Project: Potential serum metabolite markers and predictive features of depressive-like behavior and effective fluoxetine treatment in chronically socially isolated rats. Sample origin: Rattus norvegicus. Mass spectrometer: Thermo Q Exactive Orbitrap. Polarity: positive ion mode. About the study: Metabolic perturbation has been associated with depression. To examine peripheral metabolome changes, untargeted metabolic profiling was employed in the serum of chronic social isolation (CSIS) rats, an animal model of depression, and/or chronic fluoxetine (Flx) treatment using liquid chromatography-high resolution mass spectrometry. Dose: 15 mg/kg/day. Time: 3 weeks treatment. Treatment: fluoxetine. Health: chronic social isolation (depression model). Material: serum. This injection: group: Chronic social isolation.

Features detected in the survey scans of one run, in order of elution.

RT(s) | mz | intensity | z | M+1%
637 | 378.8033 | 4.3e5 | - | -
637 | 220.9009 | 3.6e5 | - | -
637 | 882.5704 | 3.3e5 | - | -
637 | 472.7841 | 3.1e5 | - | -
637 | 448.7399 | 2.8e5 | - | -
637 | 556.7455 | 2.6e5 | - | -
637 | 532.7013 | 2.5e5 | - | -
637 | 80.9866 | 2.4e5 | - | -
637 | 534.6990 | 2.3e5 | - | -
637 | 388.8232 | 2.1e5 | - | -
637 | 334.8724 | 1.9e5 | - | -
637 | 640.7065 | 1.7e5 | - | -
637 | 442.7947 | 1.6e5 | - | -
637 | 450.7374 | 1.5e5 | - | -
637 | 121.0161 | 1.5e5 | - | -
637 | 358.8334 | 1.4e5 | - | -
637 | 502.7949 | 1.4e5 | - | -
637 | 474.7827 | 1.3e5 | - | -
637 | 558.7433 | 1.3e5 | - | -
637 | 616.6625 | 1.2e5 | - | -
637 | 72.7103 | 1.2e5 | - | -
637 | 586.7551 | 1.2e5 | - | -
637 | 618.6600 | 1.1e5 | - | -
637 | 250.9113 | 9.9e4 | - | -
637 | 168.9484 | 9.9e4 | - | -
637 | 164.9347 | 9.5e4 | - | -
637 | 418.8333 | 8.6e4 | - | -
637 | 702.6207 | 8.5e4 | - | -
637 | 284.8129 | 7.9e4 | - | -
637 | 700.6220 | 7.4e4 | - | -
637 | 452.7356 | 7.4e4 | - | -
637 | 548.8005 | 6.7e4 | - | -
637 | 528.7544 | 6.6e4 | - | -
637 | 444.7930 | 6.3e4 | - | -
637 | 784.5814 | 6.3e4 | - | -
637 | 550.7978 | 5.7e4 | - | -
637 | 588.7538 | 5.5e4 | - | -
637 | 81.0465 | 5.5e4 | - | -
637 | 138.9379 | 5.2e4 | - | -
637 | 694.6779 | 5.1e4 | - | -
637 | 336.8704 | 4.8e4 | - | -
637 | 754.6777 | 4.0e4 | - | -
640 | 79.9915 | 6.3e5 | - | -
640 | 122.9192 | 4.8e5 | - | -
640 | 122.9292 | 3.8e5 | - | -
640 | 274.8724 | 3.7e5 | - | -
640 | 136.9399 | 3.1e5 | - | -
640 | 190.9115 | 1.9e5 | - | -
640 | 79.9927 | 1.7e5 | - | -
640 | 306.8599 | 1.6e5 | - | -
640 | 526.7562 | 1.5e5 | - | -
640 | 548.7248 | 1.2e5 | - | -
640 | 296.9164 | 1.1e5 | - | -
640 | 610.7166 | 1.1e5 | - | -
640 | 122.9172 | 9.6e4 | - | -
640 | 79.9934 | 8.7e4 | - | -
640 | 276.8705 | 8.4e4 | - | -
640 | 83.0657 | 7.4e4 | - | -
640 | 122.9148 | 6.4e4 | - | -
644 | 127.0499 | 4.8e5 | - | -
644 | 146.0808 | 4.4e5 | - | -
644 | 163.0974 | 4.3e5 | - | -
644 | 233.0779 | 1.9e5 | - | -
644 | 140.0815 | 1.8e5 | - | -
644 | 247.0937 | 5.1e4 | - | -
644 | 176.1130 | 4.5e4 | - | -
644 | 83.0713 | 3.2e4 | - | -
647 | 70.0651 | 5.5e5 | - | -
647 | 86.0598 | 2.6e5 | - | -
647 | 127.0120 | 1.4e5 | - | -
647 | 146.0432 | 9.6e4 | - | -
647 | 204.1223 | 8.3e4 | - | -
650 | 166.0860 | 9.5e5 | - | -
650 | 144.9820 | 8.0e5 | - | -
650 | 61.0398 | 7.8e5 | - | -
650 | 125.0150 | 4.5e5 | - | -
650 | 60.0558 | 2.7e5 | - | -
650 | 245.1490 | 2.6e5 | - | -
650 | 262.1278 | 1.7e5 | - | -
650 | 75.0997 | 7.6e4 | - | -
653 | 182.9849 | 1.3e6 | - | -
653 | 426.2163 | 4.1e5 | - | -
653 | 197.0005 | 2.8e5 | - | -
653 | 102.1275 | 1.6e5 | - | -
653 | 124.0998 | 1.4e5 | - | -
653 | 758.5660 | 9.1e4 | - | -
653 | 133.0606 | 8.1e4 | - | -
653 | 111.0914 | 6.5e4 | - | -
657 | 247.1395 | 1.7e6 | - | -
657 | 144.0650 | 6.3e5 | - | -
657 | 134.0811 | 5.5e5 | - | -
657 | 60.0803 | 4.5e5 | - | -
657 | 85.0279 | 4.4e5 | - | -
657 | 139.1188 | 2.4e5 | - | -
657 | 279.1907 | 2.2e5 | - | -
657 | 73.0880 | 2.1e5 | - | -
657 | 61.0285 | 1.5e5 | - | -
657 | 225.0866 | 1.4e5 | - | -
657 | 60.0795 | 1.3e5 | - | -
657 | 81.0424 | 1.2e5 | - | -
657 | 114.0548 | 9.6e4 | - | -
660 | 162.0994 | 1.6e6 | - | -
660 | 162.0566 | 9.0e5 | - | -
660 | 162.0931 | 7.2e5 | - | -
660 | 60.0808 | 6.6e5 | - | -
660 | 202.0659 | 2.2e5 | - | -
660 | 100.1114 | 1.9e5 | - | -
660 | 142.1226 | 1.3e5 | - | -
660 | 240.0782 | 1.2e5 | - | -
663 | 74.0963 | 1.7e6 | - | -
663 | 64.0157 | 1.4e6 | - | -
663 | 241.1541 | 1.4e6 | - | -
663 | 123.0853 | 8.2e5 | - | -
663 | 162.1342 | 7.8e5 | - | -
663 | 83.0630 | 6.3e5 | - | -
663 | 166.0415 | 5.6e5 | - | -
663 | 88.0756 | 5.1e5 | - | -
663 | 130.1589 | 4.6e5 | - | -
663 | 146.9802 | 4.5e5 | - | -
663 | 138.9949 | 3.0e5 | - | -
663 | 154.9898 | 2.9e5 | - | -
663 | 83.0689 | 1.1e5 | - | -
663 | 69.0447 | 1.1e5 | - | -
663 | 83.0672 | 9.7e4 | - | -
666 | 140.0680 | 8.7e5 | - | -
673 | 176.0291 | 1.7e6 | - | -
673 | 62.9863 | 8.8e5 | - | -
673 | 635.3762 | 6.0e5 | - | -
673 | 105.0470 | 5.2e5 | - | -
673 | 216.9222 | 4.2e5 | - | -
673 | 90.9721 | 3.9e5 | - | -
673 | 90.9716 | 3.8e5 | - | -
673 | 120.0651 | 3.7e5 | - | -
673 | 362.9494 | 3.6e5 | - | -
673 | 445.9317 | 3.5e5 | - | -
673 | 649.8935 | 2.4e5 | - | -
673 | 64.0018 | 2.2e5 | - | -
673 | 105.0554 | 1.7e5 | - | -
673 | 218.9195 | 1.7e5 | - | -
673 | 284.9094 | 1.2e5 | - | -
676 | 106.0392 | 1.5e6 | - | -
676 | 758.3764 | 1.0e6 | - | -
676 | 860.3572 | 6.4e5 | - | -
676 | 70.5403 | 5.9e5 | - | -
676 | 82.0262 | 4.7e5 | - | -
676 | 64.0096 | 4.2e5 | - | -
676 | 362.9068 | 3.5e5 | - | -
676 | 64.0218 | 3.4e5 | - | -
676 | 64.0293 | 2.6e5 | - | -
676 | 160.0342 | 2.4e5 | - | -
676 | 785.8672 | 2.3e5 | - | -
676 | 64.0232 | 2.3e5 | - | -
676 | 90.7300 | 2.1e5 | - | -
676 | 162.0503 | 1.9e5 | - | -
676 | 64.0070 | 1.8e5 | - | -
676 | 268.9612 | 1.7e5 | - | -
676 | 488.8717 | 1.7e5 | - | -
676 | 73.7333 | 1.5e5 | - | -
676 | 271.9806 | 1.3e5 | - | -
676 | 83.0214 | 1.2e5 | - | -
676 | 64.0055 | 1.1e5 | - | -
679 | 775.9140 | 1.7e6 | - | -
679 | 94.0619 | 1.1e6 | - | -
679 | 792.3696 | 1.0e6 | - | -
679 | 136.0469 | 9.7e5 | - | -
679 | 724.3823 | 9.5e5 | - | -
679 | 102.0548 | 8.2e5 | - | -
679 | 690.3891 | 8.1e5 | - | -
679 | 158.9566 | 6.3e5 | - | -
679 | 131.0813 | 5.8e5 | - | -
679 | 711.9075 | 4.4e5 | - | -
679 | 773.3804 | 4.2e5 | - | -
679 | 314.0189 | 3.5e5 | - | -
679 | 792.8688 | 3.1e5 | - | -
679 | 690.8876 | 2.7e5 | - | -
679 | 585.9676 | 2.6e5 | - | -
679 | 814.3858 | 2.4e5 | - | -
679 | 122.0574 | 1.3e5 | - | -
679 | 105.0142 | 8.4e4 | - | -
682 | 133.0735 | 1.4e6 | - | -
682 | 241.1542 | 1.1e6 | - | -
682 | 338.9642 | 4.3e5 | - | -
682 | 226.9328 | 4.1e5 | - | -
682 | 166.0862 | 3.7e5 | - | -
682 | 64.0297 | 2.7e5 | - | -
682 | 105.0497 | 2.2e5 | - | -
682 | 64.0023 | 2.2e5 | - | -
682 | 132.9869 | 2.0e5 | - | -
682 | 352.8967 | 1.9e5 | - | -
682 | 202.9900 | 1.8e5 | - | -
682 | 176.0657 | 1.8e5 | - | -
682 | 93.2028 | 1.4e5 | - | -
682 | 64.0257 | 1.4e5 | - | -
682 | 291.1658 | 1.3e5 | - | -
682 | 105.0707 | 1.3e5 | - | -
682 | 105.0134 | 1.0e5 | - | -
686 | 177.0743 | 1.7e6 | - | -
686 | 270.9770 | 1.6e6 | - | -
686 | 226.9395 | 1.6e6 | - | -
686 | 355.0457 | 1.5e6 | - | -
